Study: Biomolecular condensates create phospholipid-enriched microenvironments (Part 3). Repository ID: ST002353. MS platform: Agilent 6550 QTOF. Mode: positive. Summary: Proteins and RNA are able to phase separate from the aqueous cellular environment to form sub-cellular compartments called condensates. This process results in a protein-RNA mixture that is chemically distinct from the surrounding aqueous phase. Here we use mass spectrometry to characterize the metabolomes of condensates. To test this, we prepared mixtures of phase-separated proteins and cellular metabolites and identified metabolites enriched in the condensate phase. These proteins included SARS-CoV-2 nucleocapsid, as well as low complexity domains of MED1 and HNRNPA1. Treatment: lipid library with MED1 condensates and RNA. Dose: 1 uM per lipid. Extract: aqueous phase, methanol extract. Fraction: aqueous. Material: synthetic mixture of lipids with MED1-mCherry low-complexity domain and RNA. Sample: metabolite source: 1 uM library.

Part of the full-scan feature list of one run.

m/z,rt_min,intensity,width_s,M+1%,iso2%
310.230,27.25,1.2e5,15,-,-
59.055,27.25,1.1e5,15,-,-
302.191,27.25,1.0e5,15,17,-
169.081,27.25,7.4e4,15,-,-
292.109,27.25,6.4e4,15,-,-
291.190,27.25,5.4e4,15,24,-
238.138,27.25,5.4e4,15,-,-
209.148,27.25,5.2e4,15,-,-
255.118,27.25,5.2e4,15,-,-
165.086,27.25,5.1e4,15,-,-
307.110,27.27,7.8e6,15,11,-
221.113,27.27,7.6e5,15,15,-
277.175,27.27,5.3e5,15,-,-
235.164,27.27,4.0e5,15,17,-
237.216,27.27,2.2e5,15,19,-
219.133,27.27,1.4e5,15,18,-
149.018,27.27,8.4e4,15,-,-
351.223,27.27,5.2e4,15,25,-
326.206,27.30,2.1e5,19,-,-
226.153,27.30,1.8e5,19,-,-
169.087,27.30,7.9e4,19,-,-
236.174,27.30,6.6e4,19,-,-
351.229,27.30,5.1e4,19,-,-
209.185,27.32,1.3e5,15,-,-
265.175,27.32,5.8e4,15,-,-
269.134,27.32,5.1e4,15,-,-
343.113,27.34,1.6e5,19,-,-
343.106,27.35,1.6e5,15,-,-
278.178,27.35,1.0e5,15,-,-
238.111,27.37,7.0e4,15,-,-
222.122,27.39,1.1e5,19,-,-
235.094,27.40,1.7e5,19,-,-
292.115,27.40,6.6e4,19,-,-
237.114,27.48,5.0e5,19,15,-
309.120,27.48,1.7e5,19,-,-
265.181,27.55,6.1e4,19,-,-
209.118,27.59,1.1e5,19,-,-
237.107,27.63,4.9e5,4,-,-
311.182,27.65,8.9e5,4,19,-
251.232,27.65,3.6e5,4,-,-
315.075,27.65,3.1e5,4,-,-
161.091,27.65,2.4e5,4,12,-
310.198,27.65,2.2e5,4,-,-
203.101,27.65,2.1e5,4,-,-
343.106,27.65,1.5e5,4,-,-
278.178,27.65,1.0e5,4,-,-
59.055,27.65,9.2e4,4,-,-
197.148,27.65,8.7e4,4,-,-
249.103,27.65,8.3e4,4,-,-
236.167,27.65,6.3e4,4,-,-
209.148,27.65,5.3e4,4,-,-
307.109,27.67,7.9e6,4,11,-
293.093,27.67,2.2e6,4,-,-
225.144,27.67,1.3e6,4,-,-
293.170,27.67,1.3e6,4,20,-
209.185,27.67,1.3e5,4,-,-
295.196,27.67,1.2e5,4,-,-
302.191,27.67,9.7e4,4,-,-
